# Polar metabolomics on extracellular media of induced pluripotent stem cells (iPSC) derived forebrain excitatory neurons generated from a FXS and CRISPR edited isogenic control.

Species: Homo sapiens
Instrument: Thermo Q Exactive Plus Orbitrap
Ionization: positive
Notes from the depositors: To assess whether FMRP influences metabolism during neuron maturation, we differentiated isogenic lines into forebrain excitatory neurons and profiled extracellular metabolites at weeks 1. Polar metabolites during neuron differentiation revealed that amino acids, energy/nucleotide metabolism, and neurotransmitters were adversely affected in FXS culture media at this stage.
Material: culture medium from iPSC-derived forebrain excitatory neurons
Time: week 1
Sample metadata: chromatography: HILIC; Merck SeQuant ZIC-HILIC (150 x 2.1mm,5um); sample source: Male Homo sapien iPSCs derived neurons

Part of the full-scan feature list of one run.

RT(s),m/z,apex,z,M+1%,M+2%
580,865.091,3.9e4,-,-,-
580,213.123,3.6e4,-,-,-
580,109.040,3.5e4,-,-,-
580,261.121,3.4e4,-,-,-
580,206.093,3.3e4,-,-,-
580,179.118,3.3e4,-,-,-
580,162.103,3.2e4,-,-,-
582,190.097,1.8e5,-,-,-
582,649.069,1.1e5,1,50,-
582,295.150,1.0e5,-,-,-
582,665.046,9.2e4,-,-,-
582,165.051,7.2e4,-,-,-
582,110.076,4.9e4,-,-,-
582,881.068,4.8e4,-,-,-
582,188.082,4.5e4,-,-,-
582,183.149,4.2e4,-,-,-
582,112.040,3.9e4,-,-,-
582,208.108,3.7e4,-,-,-
582,366.108,3.6e4,-,-,-
582,156.055,3.4e4,-,-,-
582,107.071,3.3e4,-,-,-
582,234.087,3.1e4,-,-,-
582,154.061,2.9e4,-,-,-
583,319.133,8.0e4,-,-,-
583,671.063,6.9e4,-,-,-
583,643.063,5.9e4,-,-,-
583,627.086,4.0e4,-,-,-
583,232.140,3.9e4,-,-,-
583,203.184,3.0e4,-,-,-
583,119.093,2.0e4,-,-,-
585,455.038,2.3e5,-,-,-
585,218.125,8.4e4,-,-,-
585,428.021,6.8e4,-,-,-
585,254.988,6.3e4,-,-,-
585,221.003,5.6e4,-,-,-
585,212.084,4.1e4,-,-,-
585,859.077,3.7e4,-,-,-
585,208.170,3.2e4,-,-,-
585,215.094,2.9e4,-,-,-
586,282.082,1.5e5,-,-,-
